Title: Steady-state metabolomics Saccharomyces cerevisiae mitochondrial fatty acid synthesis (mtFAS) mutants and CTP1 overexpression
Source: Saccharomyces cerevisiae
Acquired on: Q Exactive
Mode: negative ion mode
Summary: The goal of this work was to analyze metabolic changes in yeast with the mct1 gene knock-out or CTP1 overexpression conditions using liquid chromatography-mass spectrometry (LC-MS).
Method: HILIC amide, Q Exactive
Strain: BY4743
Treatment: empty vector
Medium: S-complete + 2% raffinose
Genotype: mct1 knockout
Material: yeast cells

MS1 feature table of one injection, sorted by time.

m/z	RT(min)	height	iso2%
151.063	5.33	1.6e6	-
160.027	5.33	1.4e6	-
145.016	5.33	1.9e6	-
123.032	5.33	1.6e6	-
136.015	5.33	1.5e6	-
141.021	5.34	3.3e6	-
118.005	5.34	2.6e6	-
124.015	5.34	2.2e6	-
122.056	5.34	1.8e6	-
135.971	5.34	1.8e6	-
136.892	5.35	9.3e6	-
82.041	5.35	4.7e6	-
135.895	5.35	3.7e6	-
233.972	5.35	3.3e6	-
106.045	5.36	4.5e6	-
121.028	5.36	4.0e6	-
97.005	5.36	3.1e6	-
121.056	5.36	2.3e6	-
106.046	5.36	1.6e6	-
101.000	5.36	1.3e6	-
197.047	5.36	1.3e6	-
82.041	5.38	4.2e6	-
107.038	5.38	3.6e6	-
131.041	5.38	3.2e6	-
133.016	5.38	1.9e6	-
120.061	5.38	1.4e6	-
106.037	5.38	1.4e6	-
132.061	5.38	1.7e6	-
528.286	5.39	8.9e6	29
451.266	5.39	7.0e6	-
629.352	5.39	6.6e6	-
479.297	5.39	3.1e6	-
610.245	5.39	1.3e6	-
627.368	5.39	2.2e6	-
82.041	5.39	5.1e6	-
538.315	5.40	4.9e6	-
293.052	5.40	3.8e6	-
536.319	5.40	3.4e6	-
309.026	5.40	2.8e6	-
110.025	5.41	2.2e6	-
136.892	5.42	4.9e6	-
342.987	5.42	3.2e6	-
134.054	5.42	1.0e7	-
146.028	5.42	1.8e6	-
136.039	5.42	1.7e6	-
478.294	5.43	1.1e7	-
555.305	5.43	1.3e6	-
553.334	5.43	3.9e6	-
82.041	5.44	4.7e6	-
121.028	5.44	3.0e6	-
93.029	5.44	1.8e6	-
92.029	5.45	3.6e6	-
289.090	5.45	1.5e6	-
120.061	5.45	1.3e6	-
136.892	5.46	7.6e6	-
115.921	5.46	1.5e6	-
275.094	5.46	4.4e6	-
201.053	5.47	1.6e6	-
81.046	5.47	3.0e6	-
82.030	5.48	5.7e6	-
199.082	5.48	1.4e6	-
377.120	5.48	1.6e6	-
121.056	5.49	2.2e6	-
539.318	5.50	1.8e6	-
528.286	5.50	9.5e6	32
291.071	5.50	3.1e6	-
289.090	5.50	1.3e6	-
159.031	5.51	1.0e7	-
155.037	5.51	9.9e6	-
158.047	5.51	9.4e6	-
120.021	5.51	9.0e6	-
182.047	5.51	8.2e6	-
170.047	5.51	7.2e6	-
200.058	5.51	6.5e6	-
108.021	5.51	6.1e6	-
117.021	5.51	5.8e6	-
121.028	5.51	5.0e6	-
99.020	5.51	4.7e6	-
187.074	5.51	4.7e6	-
132.021	5.51	4.7e6	-
106.045	5.51	4.6e6	-
185.047	5.51	4.4e6	-
144.044	5.51	3.8e6	-
141.021	5.51	3.8e6	-
212.058	5.51	3.7e6	-
97.005	5.51	3.6e6	-
186.042	5.51	3.3e6	-
134.060	5.51	3.1e6	-
227.069	5.51	3.1e6	-
250.085	5.51	2.9e6	-
102.010	5.51	2.9e6	-
198.042	5.51	2.5e6	-
239.069	5.51	2.4e6	-
173.066	5.51	2.3e6	-
167.037	5.51	2.3e6	-
208.063	5.51	2.1e6	-
156.032	5.51	2.0e6	-
185.058	5.51	1.8e6	-
151.026	5.51	1.8e6	-
213.053	5.51	1.7e6	-
135.040	5.51	1.7e6	-
262.085	5.51	1.7e6	-
265.084	5.51	1.6e6	-
163.026	5.51	1.4e6	-
103.018	5.51	1.4e6	-
149.047	5.51	9.3e6	-
82.041	5.51	5.1e6	-
134.024	5.52	2.0e6	-
229.084	5.52	3.1e6	-
129.034	5.52	1.9e6	-
576.342	5.52	1.9e6	-
238.085	5.53	3.6e6	-
268.095	5.53	1.9e6	-
209.058	5.53	1.7e6	-
214.093	5.53	1.6e6	-
194.047	5.53	1.5e6	-
224.058	5.53	1.3e6	-
252.100	5.53	6.6e6	-
216.053	5.53	1.7e6	-
256.095	5.53	1.4e6	-
162.042	5.53	1.3e6	-
279.039	5.53	8.4e6	-
82.041	5.54	5.0e6	-
136.892	5.55	5.4e6	-
71.014	5.55	5.3e6	-
281.036	5.55	3.6e6	-
117.929	5.55	2.5e6	-
89.025	5.55	1.6e6	-
82.030	5.56	4.3e6	-
134.060	5.56	2.0e6	-
115.040	5.56	1.4e6	-
87.009	5.57	6.0e6	-
291.071	5.57	4.2e6	-
289.090	5.57	2.0e6	-
136.039	5.57	2.0e6	-
279.111	5.57	1.8e6	-
257.116	5.57	1.6e6	-
293.127	5.57	1.6e6	-
290.116	5.57	1.6e6	-
265.121	5.57	1.5e6	-
317.127	5.57	1.5e6	-
264.100	5.58	3.5e6	-
145.016	5.58	2.2e6	-
134.060	5.58	2.2e6	-
217.084	5.58	1.6e6	-
120.061	5.58	1.5e6	-
280.095	5.58	1.5e6	-
136.029	5.59	5.2e6	-
528.286	5.60	8.4e6	-
192.990	5.60	1.4e6	-
106.045	5.60	5.5e6	-
82.030	5.60	5.0e6	-
134.060	5.60	2.5e6	-
185.071	5.60	1.5e6	-
234.956	5.62	8.6e6	-
629.351	5.62	7.1e6	-
626.368	5.62	5.3e6	-
309.026	5.62	2.8e6	-
291.071	5.63	3.5e6	-
135.026	5.63	1.7e6	-
82.041	5.63	3.9e6	-
106.045	5.64	4.3e6	-
110.036	5.64	4.3e6	-
108.040	5.64	3.3e6	-
97.005	5.64	2.5e6	-
118.005	5.64	2.3e6	-
90.013	5.64	1.3e6	-
266.116	5.64	2.8e6	-
278.116	5.64	2.7e6	-
305.127	5.64	2.0e6	-
257.079	5.64	1.4e6	-
269.116	5.64	1.4e6	-
275.094	5.65	7.1e6	-
82.041	5.65	4.5e6	-
94.005	5.65	2.1e6	-
91.034	5.66	1.9e6	-
135.057	5.66	1.8e6	-
124.016	5.66	2.9e6	-
408.133	5.67	9.7e6	-
538.315	5.68	5.2e6	-
309.026	5.68	2.6e6	-
307.045	5.68	2.1e6	-
289.090	5.68	1.7e6	-
305.065	5.68	1.3e6	-
82.041	5.69	4.6e6	-
302.066	5.69	6.8e6	38
136.892	5.69	5.0e6	-
135.971	5.69	1.3e6	-
82.041	5.72	4.0e6	-
135.057	5.72	2.2e6	-
134.895	5.75	7.5e6	-
249.089	5.75	2.4e6	-
408.133	5.76	1.1e7	-
254.116	5.76	4.1e6	-
366.015	5.76	4.1e6	-
275.094	5.76	3.5e6	-
82.041	5.77	5.8e6	-
134.040	5.77	1.8e6	-
92.029	5.77	1.8e6	-
219.089	5.77	1.3e6	-
